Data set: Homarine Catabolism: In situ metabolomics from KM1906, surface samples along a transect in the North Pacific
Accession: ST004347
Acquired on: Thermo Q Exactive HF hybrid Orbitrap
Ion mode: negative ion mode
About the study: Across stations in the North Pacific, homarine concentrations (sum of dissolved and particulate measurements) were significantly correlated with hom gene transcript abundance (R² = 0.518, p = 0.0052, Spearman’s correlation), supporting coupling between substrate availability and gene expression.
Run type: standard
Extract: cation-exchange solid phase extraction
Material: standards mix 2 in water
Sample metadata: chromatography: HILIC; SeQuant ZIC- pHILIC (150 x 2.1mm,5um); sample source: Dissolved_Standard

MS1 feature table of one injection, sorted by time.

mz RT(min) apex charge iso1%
299.685 7.54 8.2e4 - -
229.181 7.54 6.3e4 - -
304.680 7.54 5.8e4 - -
142.916 7.56 3.4e5 - -
305.680 7.56 1.8e5 - -
330.862 7.56 1.6e5 - -
178.844 7.56 8.2e4 - -
180.827 7.56 5.2e4 - -
61.017 7.57 1.0e5 - -
220.766 7.57 9.3e4 - -
182.825 7.57 8.8e4 - -
252.884 7.59 4.2e5 - -
253.884 7.59 7.4e4 - -
557.136 7.59 6.2e4 - -
254.882 7.60 4.4e5 - -
348.998 7.60 2.0e5 - -
215.165 7.60 8.2e4 - -
347.000 7.62 2.2e5 - -
222.765 7.62 2.0e5 - -
282.983 7.62 7.2e4 - -
158.016 7.62 5.9e4 - -
474.286 7.63 9.7e4 - -
299.259 7.63 8.4e4 - -
535.155 7.63 7.5e4 - -
165.894 7.63 5.7e4 - -
157.051 7.65 7.9e4 - -
111.055 7.65 7.3e4 - -
138.066 7.65 6.4e4 - -
107.024 7.65 6.0e4 - -
124.051 7.65 5.6e4 - -
95.024 7.66 6.7e4 - -
330.070 7.66 5.5e4 - -
151.039 7.68 5.8e4 - -
132.056 7.69 3.0e5 - -
120.056 7.69 1.6e5 - -
123.055 7.69 1.4e5 - -
105.045 7.69 1.3e5 - -
118.040 7.69 1.1e5 - -
107.043 7.69 1.0e5 - -
130.040 7.69 7.8e4 - -
297.153 7.69 7.4e4 - -
187.061 7.69 7.2e4 - -
188.939 7.69 5.9e4 - -
141.091 7.71 5.4e4 - -
289.056 7.72 3.0e5 - -
232.924 7.72 7.2e4 - -
329.048 7.74 1.1e5 - -
268.070 7.74 6.6e4 - -
266.741 7.74 5.5e4 - -
165.040 7.75 6.3e4 - -
136.948 7.75 5.7e4 - -
171.847 7.77 1.7e5 - -
185.045 7.78 1.7e5 - -
188.093 7.78 7.2e4 - -
395.020 7.78 6.2e4 - -
113.060 7.81 8.4e4 - -
283.630 7.81 6.5e4 - -
187.061 7.81 6.5e4 - -
188.101 7.81 6.3e4 - -
205.867 7.83 7.1e4 - -
243.197 7.83 6.8e4 - -
172.142 7.83 6.6e4 - -
269.079 7.83 6.5e4 - -
138.038 7.84 4.2e5 - -
141.055 7.84 1.2e5 - -
97.065 7.84 1.2e5 - -
351.056 7.84 1.0e5 - -
295.265 7.84 6.4e4 - -
72.008 7.84 6.3e4 - -
194.868 7.84 5.6e4 - -
92.049 7.86 2.4e5 - -
273.098 7.86 6.4e4 - -
91.029 7.89 3.9e5 - -
132.056 7.89 3.7e5 - -
145.051 7.89 3.0e5 - -
65.013 7.89 2.6e5 - -
92.024 7.89 2.4e5 - -
68.013 7.89 2.2e5 - -
120.056 7.89 1.9e5 - -
82.040 7.89 1.9e5 - -
82.029 7.89 1.6e5 - -
201.076 7.89 1.4e5 - -
163.061 7.89 1.4e5 - -
65.997 7.89 1.3e5 - -
406.104 7.89 8.1e4 - -
147.066 7.89 8.1e4 - -
111.055 7.89 7.8e4 - -
125.035 7.90 8.3e4 - -
78.966 7.93 8.7e4 - -
194.868 7.93 8.4e4 - -
283.980 7.93 8.0e4 - -
63.961 7.93 6.2e4 - -
203.129 7.93 5.8e4 - -
349.111 7.93 5.6e4 - -
96.976 7.95 3.0e5 - -
299.035 7.95 2.3e5 - -
311.989 7.95 1.5e5 - -
178.015 7.95 1.2e5 - -
195.906 7.95 1.2e5 - -
277.053 7.95 1.0e5 - -
276.066 7.95 8.1e4 - -
159.017 7.95 6.4e4 - -
175.097 7.95 6.1e4 - -
389.966 7.96 8.6e4 - -
212.131 7.98 1.1e5 - -
223.000 7.98 8.3e4 - -
231.124 7.99 6.0e4 - -
112.985 8.01 8.3e4 - -
189.113 8.01 6.2e4 - -
61.001 8.02 2.3e5 - -
131.035 8.02 1.2e5 - -
359.113 8.05 1.9e5 - -
283.630 8.05 5.8e4 - -
103.998 8.05 5.8e4 - -
105.935 8.07 2.4e5 - -
203.869 8.07 7.3e4 - -
100.003 8.07 6.6e4 - -
316.014 8.08 1.3e5 - -
212.132 8.08 1.2e5 - -
118.926 8.08 7.1e4 - -
215.083 8.08 6.3e4 - -
205.867 8.08 6.2e4 - -
249.977 8.10 8.8e4 - -
130.094 8.11 6.2e4 - -
328.967 8.14 1.8e5 - -
91.029 8.16 3.0e5 - -
120.056 8.16 1.9e5 - -
136.990 8.16 1.8e5 - -
406.945 8.16 1.4e5 - -
294.033 8.16 7.9e4 - -
107.024 8.16 7.7e4 - -
239.980 8.16 7.5e4 - -
90.009 8.16 7.3e4 - -
79.956 8.17 2.5e5 - -
201.113 8.17 1.1e5 - -
147.085 8.17 9.0e4 - -
196.866 8.17 8.8e4 - -
231.124 8.17 7.1e4 - -
285.244 8.17 7.1e4 - -
72.008 8.17 5.2e4 - -
110.035 8.19 2.8e5 - -
92.024 8.19 1.9e5 - -
134.035 8.19 1.3e5 - -
65.997 8.19 1.2e5 - -
133.051 8.19 9.0e4 - -
122.035 8.19 6.7e4 - -
118.040 8.20 1.4e5 - -
304.053 8.20 1.0e5 - -
227.051 8.20 8.5e4 - -
332.993 8.22 1.9e5 - -
100.003 8.22 6.4e4 - -
157.005 8.23 3.0e5 - -
176.983 8.23 1.8e5 - -
264.060 8.25 2.4e5 - -
100.039 8.25 2.0e5 - -
65.013 8.25 1.7e5 - -
215.092 8.25 1.1e5 - -
185.118 8.25 5.9e4 - -
132.056 8.26 3.8e5 - -
145.051 8.26 2.0e5 - -
131.035 8.26 1.1e5 - -
99.044 8.26 7.3e4 - -
367.172 8.28 2.0e5 - -
82.029 8.28 2.0e5 - -
156.001 8.28 1.9e5 - -
116.034 8.28 6.4e4 - -
326.061 8.28 6.4e4 - -
93.008 8.28 5.9e4 - -
149.045 8.28 5.4e4 - -
103.028 8.29 5.6e4 - -
162.067 8.31 6.4e4 - -
93.017 8.31 5.9e4 - -
151.025 8.32 1.3e5 - -
285.244 8.32 7.2e4 - -
200.173 8.32 5.7e4 - -
239.980 8.34 7.8e4 - -
113.060 8.34 5.2e4 - -
273.098 8.35 7.7e4 - -
328.033 8.35 6.5e4 - -
96.976 8.37 2.5e5 - -
560.875 8.37 1.2e5 - -
192.911 8.37 5.4e4 - -
142.050 8.40 7.7e4 - -
105.018 8.40 7.2e4 - -
172.023 8.43 2.0e5 - -
102.055 8.43 1.6e5 - -
188.093 8.43 6.7e4 - -
299.259 8.44 7.1e4 - -
103.998 8.44 5.7e4 - -
133.015 8.46 1.5e5 - -
289.093 8.46 1.4e5 - -
61.001 8.46 1.3e5 - -
212.016 8.47 1.6e5 - -
83.013 8.47 7.6e4 - -
145.086 8.49 9.3e4 - -
233.103 8.50 2.6e5 - -
336.899 8.50 6.4e4 - -
96.969 8.50 5.5e4 - -
116.034 8.50 5.2e4 - -
346.872 8.52 8.5e4 - -
